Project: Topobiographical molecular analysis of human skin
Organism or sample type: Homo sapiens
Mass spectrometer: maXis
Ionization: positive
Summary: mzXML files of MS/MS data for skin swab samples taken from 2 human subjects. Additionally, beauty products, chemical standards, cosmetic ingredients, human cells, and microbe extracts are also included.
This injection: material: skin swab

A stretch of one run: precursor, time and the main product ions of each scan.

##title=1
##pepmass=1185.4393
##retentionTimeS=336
132.0873	677
203.0832	711
207.1149	914
219.1181	660
221.1348	474
285.1631	677
384.2325	660
503.2714	813
623.3397	796
624.2995	610
645.2997	491
705.3306	559
762.3539	508
766.3527	525
803.3763	542
945.4010	999
946.4212	576
1005.4321	914
1006.4573	694
1065.4647	610
1066.4458	796
1125.4589	881

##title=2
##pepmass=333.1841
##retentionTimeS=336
105.0309	294
105.0699	29
106.0367	50
107.0375	26
147.0202	33
149.0578	999
150.0608	207
151.0664	42
158.1059	26
191.0719	25
201.1132	30
221.1180	28
229.1031	26
253.0693	26
263.2333	26
290.8873	35
315.1571	33
315.1853	41
331.1943	42

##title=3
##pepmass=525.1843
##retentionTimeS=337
156.1073	545
157.1175	590
171.1203	568
173.1392	568
177.1120	545
197.0402	590
209.1186	568
209.1428	568
237.9837	636
259.1495	568
275.1981	545
282.1545	613
305.0902	795
337.0965	590
343.1707	999
389.6962	545
435.2291	568
471.3384	568
491.3199	772
491.3703	613
508.3297	568
523.2892	590

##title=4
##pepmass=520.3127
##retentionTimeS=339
75.0014	175
95.0885	190
104.1037	299
105.0332	416
107.0837	161
111.0777	190
117.0887	343
124.9998	190
133.0977	161
149.0571	182
163.0734	999
164.0788	263
184.0729	963
192.1287	168
221.1130	343
231.1359	175
239.1303	197
361.6628	182
456.0747	168
475.3163	182
487.3349	204
502.3250	197

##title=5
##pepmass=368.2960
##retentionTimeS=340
96.0857	102
97.0900	102
133.1068	102
186.1110	145
188.0417	102
194.0847	102
204.1811	107
213.0278	134
215.0668	118
247.0863	102
263.2398	124
287.2029	102
297.2045	129
307.2605	892
308.2656	295
308.2993	113
309.3009	113
356.6740	113
359.2281	134
365.1340	177
366.1370	999
366.2229	102

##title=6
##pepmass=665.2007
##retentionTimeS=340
109.1001	56
111.0819	63
216.1411	58
259.7868	58
267.1639	61
269.8451	56
329.1987	61
336.1429	58
337.1039	449
338.1052	84
351.1186	999
352.1187	183
356.1823	66
365.1385	79
371.2267	56
378.1267	56
426.0739	61
442.2502	68
524.5151	76
544.3328	56
663.2673	81
663.3953	71

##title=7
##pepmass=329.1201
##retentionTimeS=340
91.0608	76
105.0303	192
117.0932	69
119.0466	405
143.1076	69
149.0565	999
150.0648	93
156.1123	72
163.0360	86
163.0737	443
173.1261	72
177.1093	65
191.1021	79
209.1111	69
229.2174	76
285.2720	72
293.2065	113
295.1891	72
295.2220	96
296.2435	72
312.1782	76
312.2133	72

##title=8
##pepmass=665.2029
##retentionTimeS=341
95.0808	52
125.0240	64
151.1152	57
209.8391	54
227.1272	54
245.1276	52
320.2601	67
332.1416	57
334.1862	62
334.6501	57
337.1010	690
338.1071	232
347.1783	57
351.1174	999
352.1203	260
361.9879	54
469.3146	59
496.2035	59
503.2791	54
597.9181	57
662.4177	57
663.4065	79

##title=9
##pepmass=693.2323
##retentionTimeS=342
125.0240	93
150.9832	76
173.1365	90
192.0873	80
226.1604	93
253.0124	83
266.1801	76
279.1236	76
296.0129	83
321.1985	80
351.1172	740
352.1136	194
365.1337	999
366.1372	442
367.2446	86
368.1099	90
381.1172	80
381.2143	93
535.9924	83
542.2845	97
653.1088	86
689.4675	80

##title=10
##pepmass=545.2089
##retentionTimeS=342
105.0321	64
127.0394	24
145.0980	24
177.0884	91
178.0905	31
183.1717	34
201.1115	42
215.1659	25
225.1599	27
272.2205	999
273.2223	356
274.2245	36
337.0972	53
345.1229	36
379.1984	28
380.2028	36
402.2090	31
475.1991	26
480.4578	29
499.4728	26
501.2428	25
543.3295	25

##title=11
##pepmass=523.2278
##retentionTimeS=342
101.0591	73
105.0314	373
106.0335	55
111.0427	116
123.0418	69
177.0892	999
178.0928	111
179.0933	45
183.1022	41
197.1127	30
201.1099	725
202.1138	165
273.1657	29
377.1943	579
378.1955	145
379.2039	51
395.2005	46
401.2133	169
402.2210	36
505.2410	89
506.2456	32
521.2672	31

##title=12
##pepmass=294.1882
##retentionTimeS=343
112.0338	679
121.1027	359
123.0796	295
129.0507	269
145.1004	295
151.1103	256
161.1301	256
165.1294	295
177.1675	243
179.1072	282
189.0901	295
209.1111	243
219.2039	243
231.1660	487
233.1958	269
241.1934	256
253.1806	256
261.1826	269
265.2111	474
277.1781	858
277.2139	999
292.1956	307

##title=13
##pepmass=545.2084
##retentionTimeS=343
105.0317	32
113.0941	25
135.0775	28
143.0957	26
173.1365	25
177.0895	55
223.0616	25
234.0771	23
237.1532	25
249.1250	22
272.2198	999
273.2224	189
274.2244	71
284.1852	22
321.9309	23
334.3083	23
337.1047	37
471.2461	23
480.4883	24
480.9896	34
498.4952	39
525.2575	24

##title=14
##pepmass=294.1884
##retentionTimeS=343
112.0331	312
127.1067	312
135.0914	297
139.1058	359
149.1371	437
151.1127	375
155.1474	390
173.1287	297
175.1462	312
177.1622	297
195.1314	281
202.1606	328
219.1684	312
219.2093	312
221.0707	312
223.1631	375
231.2035	344
247.2019	328
249.2285	328
258.2030	312
277.1765	297
277.2123	999

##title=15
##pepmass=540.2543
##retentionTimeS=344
90.0538	91
105.0316	96
111.0420	62
177.0900	335
178.0929	62
201.1091	300
202.1436	41
269.2216	49
272.2195	999
273.2216	89
281.1335	41
377.1881	227
378.2037	51
388.2492	43
401.2210	73
402.2268	49
498.4905	59
507.3584	54
507.4826	59
507.5252	51
523.2500	59
523.3662	46

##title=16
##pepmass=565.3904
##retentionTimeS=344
125.0573	40
149.0934	44
224.1289	52
247.1613	51
253.0566	49
287.0176	42
294.2015	999
295.2013	119
296.2045	70
344.6749	59
352.2571	42
361.1562	40
362.2262	40
378.1847	45
407.2246	51
447.2354	42
473.3157	40
478.7162	54
503.2702	45
511.3260	42
563.3094	91
563.3562	117

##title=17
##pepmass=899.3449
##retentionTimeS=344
119.0798	770
121.0987	562
158.1009	812
159.1159	812
167.0845	666
169.0995	770
217.0745	583
224.1557	624
225.0913	666
249.1551	583
278.2033	687
316.1849	583
337.2127	999
357.1404	604
457.2588	749
539.2573	895
659.3063	749
660.2996	708
779.3452	687
818.3933	645
895.4407	604
896.4346	999

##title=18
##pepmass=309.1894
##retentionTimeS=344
109.0275	73
119.0852	70
123.0411	278
125.0940	83
127.0753	70
131.0800	70
151.1098	128
167.1041	77
174.1032	80
193.1202	999
194.1227	223
201.1146	77
211.1430	73
231.2084	77
237.1524	77
247.2051	89
249.1439	134
257.1849	102
267.1574	144
291.1901	147
293.2079	259
307.1463	128

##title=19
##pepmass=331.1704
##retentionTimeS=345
91.0513	33
105.0312	192
106.0339	30
115.0733	34
149.0576	999
150.0605	121
155.1128	32
156.1073	26
158.0609	26
163.0741	25
174.1242	32
191.1379	26
206.0662	29
240.2434	26
257.0415	25
266.2126	25
275.2014	52
295.2230	25
311.1920	25
313.1730	36
328.1751	45
329.1339	37

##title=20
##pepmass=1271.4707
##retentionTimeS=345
121.1268	245
195.1081	245
529.3168	311
589.3148	311
650.3356	311
852.3761	367
911.3956	283
971.4111	462
972.4380	254
1031.4323	509
1032.4325	264
1091.4706	999
1092.4608	367
1151.4893	773
1152.4894	744
1153.4795	292
1211.5043	980
1211.5836	254
1212.5153	349
1213.5100	603
1267.5701	273
1269.5446	254

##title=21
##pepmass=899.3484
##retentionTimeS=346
91.0533	624
107.0868	699
120.0852	574
131.0914	599
135.9570	549
143.0849	999
149.0934	574
199.1555	699
211.1428	624
213.1380	599
226.1574	549
259.0854	599
278.1337	649
324.0675	574
447.2479	549
457.6765	574
503.3414	624
638.3112	599
695.7565	574
731.4062	599
819.3881	849
849.3625	649

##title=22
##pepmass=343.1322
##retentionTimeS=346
105.0320	500
106.0360	52
109.0606	54
141.1143	54
144.9926	57
150.1293	65
153.0201	57
163.0741	999
164.0782	109
167.0973	52
189.1611	65
191.1955	52
193.1275	62
202.1238	52
221.1179	54
240.2340	65
280.2107	65
284.1416	52
323.1877	52
341.2524	41
341.3470	95

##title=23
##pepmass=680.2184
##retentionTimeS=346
95.0809	55
107.0847	49
116.0542	44
183.1017	46
203.0620	44
235.1276	55
321.1144	44
323.0876	44
327.1564	49
335.2009	74
337.1020	572
338.1066	112
365.1338	999
366.1375	298
367.1394	65
368.1497	59
387.2234	59
398.1402	46
423.1732	46
609.3872	63
677.3862	55
678.4547	49

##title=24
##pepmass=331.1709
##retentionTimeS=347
105.0317	285
106.0339	47
109.1007	60
125.0906	45
143.0861	45
149.0574	999
150.0623	166
160.1120	47
189.1556	47
209.1512	45
213.0770	62
226.0885	43
233.0317	53
257.0922	51
259.2389	51
289.1489	68
295.1855	49
303.1081	43
311.2127	45
311.2408	49
318.0081	57
329.1552	47

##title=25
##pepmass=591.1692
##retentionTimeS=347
105.0304	58
161.0921	33
163.0704	130
176.8790	33
185.1249	39
227.1630	59
261.1124	35
262.1109	54
281.1733	33
282.1609	36
291.2025	33
307.0919	999
308.0967	274
310.0948	41
317.1329	38
338.2272	35
411.2543	35
413.2687	36
415.1907	41
455.2170	35
487.2096	33
589.3452	58

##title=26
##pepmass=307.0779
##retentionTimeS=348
91.0494	222
101.0575	255
105.0325	266
125.0958	244
133.0104	266
153.0894	422
155.0434	255
163.0712	799
164.0765	277
165.0878	722
179.1124	266
193.0639	277
201.1222	233
207.1348	211
209.1139	255
245.0621	244
263.2009	178
273.1810	388
291.1940	999
305.2379	200

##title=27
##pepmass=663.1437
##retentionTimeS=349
97.0645	86
104.0797	82
113.1046	86
133.0999	75
153.1258	86
161.0947	86
217.1652	82
290.1788	78
327.0812	78
328.0740	78
337.1009	999
338.1096	225
339.1087	114
351.1263	75
359.1412	75
359.2128	93
359.3032	82
365.1311	171
397.2362	78
535.4260	82
660.4932	78
661.3989	146

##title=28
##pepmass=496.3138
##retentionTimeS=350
104.1062	705
105.1106	273
124.9988	463
144.0127	263
169.0847	273
177.0917	284
184.0702	999
209.1519	263
211.1457	242
212.1436	231
225.0137	263
226.9744	284
243.0650	263
245.1462	242
254.0728	273
258.9926	295
313.1906	242
374.2166	252
462.2560	263
478.3283	337
485.2852	252
494.3153	337

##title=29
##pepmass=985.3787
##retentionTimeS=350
117.0675	836
121.0983	999
129.0658	815
152.1066	530
179.0959	591
191.0791	510
222.1331	612
234.1378	489
275.1749	551
282.1577	551
289.1908	571
337.0948	530
357.1415	530
423.2373	693
521.8273	489
521.9409	551
565.2711	693
745.3409	815
904.4351	815
929.5984	510
980.4999	734
983.4828	693

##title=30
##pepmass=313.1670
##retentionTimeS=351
91.0539	35
105.0311	208
105.0686	53
115.0519	35
119.0821	35
123.0732	34
123.1305	32
125.0925	34
127.1112	65
134.0789	32
139.0718	34
149.0581	999
150.0613	84
159.1275	32
166.1632	37
177.0231	32
179.0035	41
259.1719	34
279.2301	50
293.2105	71
293.2794	37
296.1840	46

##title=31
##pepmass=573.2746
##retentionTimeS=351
91.0513	178
98.9811	263
149.0546	108
155.0113	105
239.2367	143
291.1993	105
313.2702	999
314.2749	213
315.2762	116
317.0555	132
335.0753	120
337.1021	194
343.2148	124
393.2314	159
394.3272	128
396.8958	108
401.2883	116
473.7744	105
493.2540	108
537.5125	116
551.2242	108
555.2866	159

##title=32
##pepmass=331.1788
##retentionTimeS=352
91.0532	50
92.0596	48
97.0959	46
105.0315	299
106.0367	84
133.1022	52
149.0582	999
149.1080	44
150.0614	50
196.9899	42
197.1574	48
209.1114	42
234.0558	44
248.2033	48
255.1103	44
267.0599	40
291.1858	44
295.2028	40
313.1789	290
313.2259	40
314.1870	31
329.2312	42

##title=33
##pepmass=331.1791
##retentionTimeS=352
105.0325	353
115.0498	69
118.9941	62
121.0283	119
133.0954	59
149.0580	999
150.0587	181
153.1267	78
167.0725	78
177.1622	66
185.1143	69
201.1527	66
259.2199	62
271.2317	78
279.2284	112
285.1984	62
297.2276	56
305.1505	66
313.1798	219
314.1835	106
315.1812	53

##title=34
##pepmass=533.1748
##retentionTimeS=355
105.0326	166
106.0339	27
160.9889	28
163.0744	62
164.0769	21
179.0006	23
215.0160	31
359.0746	27
362.1252	999
363.1282	120
364.1224	26
381.0962	29
399.1067	47
400.1132	24
503.1346	213
504.1368	108
505.1436	58
521.1438	22
531.3602	24

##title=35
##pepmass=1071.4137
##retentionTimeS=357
109.0647	428
131.0821	571
145.0979	618
167.0767	634
184.1136	428
193.1010	476
230.1755	444
271.1234	428
301.2084	428
336.2010	491
347.2263	428
449.2621	919
651.3035	555
711.3267	555
771.3597	729
892.3889	713
951.4237	618
990.5005	729
1067.4901	682
1068.5046	999
1069.4606	491
1069.5022	618

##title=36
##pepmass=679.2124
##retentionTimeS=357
105.0331	52
123.0819	48
129.0687	57
175.1066	59
264.1662	48
273.1273	50
321.2497	50
335.1613	48
337.1027	942
338.1037	249
339.1076	135
352.1263	68
353.1791	50
361.2315	50
365.1329	999
366.1382	219
377.8713	52
435.3241	50
467.3437	48
481.2509	48
543.2707	52
622.4624	50

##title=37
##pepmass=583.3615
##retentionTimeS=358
102.0633	415
119.0982	415
125.0929	434
147.1190	452
177.1278	452
227.1260	679
233.1860	735
241.1347	584
247.0425	434
262.1055	415
263.0656	528
277.2136	509
308.1969	452
319.2468	415
334.2355	415
356.1597	471
493.7485	547
555.3394	415
574.8799	999
581.2671	528
581.3593	509
581.8483	452

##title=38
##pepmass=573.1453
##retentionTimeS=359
113.0940	102
133.0824	221
149.0561	146
150.0596	186
177.1303	119
186.1190	102
195.0941	181
221.1372	106
233.0757	186
243.1455	102
261.1043	349
324.2214	102
325.1242	106
337.0973	999
338.1034	248
342.1024	119
365.1352	402
393.1889	106
399.2477	102
423.8973	106
531.3395	106
541.8092	119

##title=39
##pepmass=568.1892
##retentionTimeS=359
105.0319	267
131.0504	23
149.0576	999
150.0605	146
151.0631	51
155.0954	25
177.1092	23
193.0840	489
194.0875	61
210.1214	25
222.1360	25
285.1847	27
295.0694	25
303.0527	24
341.0995	437
342.1022	109
343.1066	25
344.1102	24
385.1253	55
561.2630	27
565.3311	37
566.3271	38

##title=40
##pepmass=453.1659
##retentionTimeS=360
115.0753	356
131.0845	438
149.1346	342
165.0885	506
166.0913	575
177.0907	630
185.1114	383
210.1111	383
217.1916	383
218.1684	342
276.9971	424
277.2155	999
296.0778	356
317.1921	383
365.0088	342
389.7273	424
405.1596	452
423.1322	342
423.1634	397
423.1976	383
428.1761	452
446.1801	369

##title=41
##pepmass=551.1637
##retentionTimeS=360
105.0318	295
106.0339	40
109.0668	37
115.9621	27
139.1068	29
145.0596	31
149.0578	999
150.0617	149
163.0698	70
164.0823	27
165.1140	27
192.9754	31
193.0845	466
194.0869	74
294.0866	29
341.1008	81
342.1055	41
351.1384	29
510.9660	29
514.7480	34
529.1785	30
531.3160	29

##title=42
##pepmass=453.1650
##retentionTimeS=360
105.0310	203
115.0734	417
124.0787	105
133.0824	207
149.0545	91
177.0883	999
180.0076	140
210.1098	95
277.0074	109
277.2144	95
278.0118	133
278.2249	95
315.1757	385
316.1825	119
324.1927	98
369.1382	144
375.0977	102
377.1898	378
387.1518	228
405.1587	193
410.1653	109
429.1785	123

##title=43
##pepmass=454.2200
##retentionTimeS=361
103.0559	29
105.0336	97
115.0737	402
116.0765	56
177.0887	999
178.0932	127
221.1450	34
234.2382	34
247.1393	31
277.0030	29
277.2036	40
305.1156	34
315.1800	142
316.1873	37
352.1301	36
377.1925	169
386.1365	30
387.1521	45
405.1591	42
406.1683	32
410.1746	30
425.1609	35

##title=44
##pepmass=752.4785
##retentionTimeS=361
87.0423	353
115.0561	455
119.0829	573
121.0626	558
121.0975	455
133.0847	441
141.0718	411
155.0721	353
163.0740	353
233.1834	558
256.1973	353
334.1736	441
365.1361	485
455.2256	411
512.3513	382
514.2522	382
604.2105	441
635.2858	382
693.2886	397
694.2866	367
735.4866	999
736.4921	823

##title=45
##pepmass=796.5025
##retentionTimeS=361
93.0733	741
118.0749	741
119.0851	709
121.0611	741
131.0822	644
133.0962	870
136.0822	741
137.0929	709
147.1166	677
159.1149	677
227.0912	644
231.1387	709
259.2038	741
277.1738	644
277.2168	999
278.2174	644
287.1422	644
317.2251	644
365.1418	741
463.2525	644
571.1219	709
779.5004	934

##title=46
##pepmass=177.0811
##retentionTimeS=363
80.0457	54
93.0522	49
105.0319	999
106.0356	203
123.0421	399
124.0458	61
135.0416	37
141.0836	44
163.1248	54

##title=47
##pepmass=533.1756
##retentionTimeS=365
105.0321	168
163.0741	124
301.1052	31
362.1259	999
363.1282	99
364.1246	34
381.0975	87
399.1091	98
400.1124	24
503.1345	148
504.1377	37
521.1461	34

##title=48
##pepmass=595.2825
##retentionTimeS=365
101.0579	64
105.0319	330
111.0428	140
123.0419	67
129.0526	29
177.0895	999
178.0924	97
183.0999	24
201.1094	98
273.1679	441
274.1704	91
377.1938	591
378.1960	147
379.1992	24
401.2152	553
402.2185	110
403.2199	27
473.2726	144
474.2735	42
505.2405	44
577.2979	140
578.3021	51

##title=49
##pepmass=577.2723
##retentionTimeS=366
101.0614	209
105.0320	391
105.0654	200
109.0668	209
111.0419	354
115.0859	200
123.0400	218
133.0631	282
133.0824	200
177.0893	999
178.0907	636
181.1109	245
199.1246	218
227.1176	200
267.1571	218
321.2431	218
324.1354	263
329.2561	263
365.1373	890
410.1261	218
559.3851	645
561.3839	218

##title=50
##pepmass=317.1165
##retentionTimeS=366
105.0315	320
106.0367	110
123.0444	61
149.0582	999
150.0616	123
151.0654	71
165.0347	68
177.0894	168
210.0118	68
210.0665	91
213.0711	65
229.0788	78
231.0842	65
235.1976	71
245.1834	68
259.1140	81
273.1699	68
275.0769	120
281.0999	68
296.0366	68
314.0460	65
315.0544	78

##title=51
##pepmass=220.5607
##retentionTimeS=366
105.0308	551
117.0015	60
129.0483	63
132.9693	63
149.9855	57
150.9827	99
160.9930	90
161.0895	75
163.0731	457
164.0784	75
165.9888	57
178.9991	259
182.0163	66
189.0434	66
197.0103	310
200.0554	175
201.0369	63
209.0620	999
212.9809	63
215.0208	301
216.0289	66
218.0677	259

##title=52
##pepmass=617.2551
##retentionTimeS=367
105.0321	465
105.0666	394
118.0762	210
121.0627	228
177.0902	386
187.1240	236
201.1065	272
211.1284	228
221.1387	534
265.1617	280
317.1252	447
320.1428	219
403.2195	386
436.1418	245
486.3237	228
491.2897	219
510.3013	245
599.4327	228
601.3184	937
602.3284	316
603.4050	999
604.4091	316

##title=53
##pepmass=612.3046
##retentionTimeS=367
105.0320	183
105.0676	236
111.0423	177
129.0549	99
177.0889	999
178.0928	127
201.1088	152
221.1356	84
273.1663	214
274.1689	186
317.1387	152
377.1952	502
378.1929	223
395.1958	102
401.2133	434
402.2155	96
438.2161	87
473.2655	192
505.2393	105
577.2991	285
595.3071	217
596.3046	105

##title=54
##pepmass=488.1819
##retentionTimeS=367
105.0685	181
121.0624	145
147.0804	130
163.0731	319
177.0850	177
180.0716	142
195.9810	118
217.1438	134
221.9653	165
226.0844	150
239.9679	126
258.0634	134
317.1310	999
318.1363	173
319.1344	134
320.1348	165
338.0401	248
339.0391	157
385.1087	181
457.1749	362
471.3386	275
486.3061	150

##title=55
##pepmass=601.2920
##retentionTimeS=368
101.0594	120
105.0687	271
111.0425	245
112.0435	114
147.0707	80
164.0733	97
165.0874	111
167.0921	77
177.1124	106
201.1107	999
202.1138	226
219.1444	97
293.2076	111
309.1608	91
362.1278	117
365.1344	597
401.2185	226
417.2310	94
423.2384	80
427.1070	94
496.8101	83
548.8273	163

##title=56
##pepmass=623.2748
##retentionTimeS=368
105.0331	250
105.0662	223
111.0462	169
121.0610	182
163.0701	243
184.1011	176
191.1129	169
201.1114	277
233.1886	236
249.2252	169
259.2037	229
278.1610	196
357.1771	182
365.1304	216
456.2536	176
585.4166	176
602.3264	304
603.3199	459
604.4019	209
620.4323	999
621.3596	243
621.4339	567

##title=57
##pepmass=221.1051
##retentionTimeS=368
105.0318	999
107.0293	89
117.0008	135
118.0071	71
150.9826	75
160.9893	391
163.0747	522
164.9923	82
165.0808	68
170.0010	75
176.9928	75
178.9988	448
180.0017	103
197.0080	391
197.9760	71
198.0152	85
200.9975	68
204.1810	85
209.0190	71
209.0621	174
212.9870	121
215.0206	174

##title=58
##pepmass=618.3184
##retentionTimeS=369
111.0417	109
129.0522	76
147.0755	84
158.1082	60
183.0988	54
201.1099	128
202.1124	124
250.1519	51
255.1566	56
282.2845	51
303.2119	68
307.1052	51
321.2381	91
373.2286	51
401.2193	82
436.3379	82
438.3584	140
601.3192	999
602.3236	336
603.3281	87
603.4039	87
604.4106	66

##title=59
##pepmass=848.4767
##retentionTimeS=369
105.0675	773
111.0378	285
117.0888	297
131.0731	262
133.0861	297
147.0775	915
150.0805	309
173.0919	262
225.1240	547
226.0078	273
324.2034	333
337.2407	262
366.1400	262
419.2191	309
425.2859	273
457.1916	285
543.2382	273
629.6655	273
823.2884	357
831.4925	702
832.4913	999
834.4960	285

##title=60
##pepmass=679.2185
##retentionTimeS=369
327.1887	21
337.1025	413
338.1086	84
339.1072	52
365.1335	999
366.1362	286
367.1380	22
368.1314	21
676.4693	22
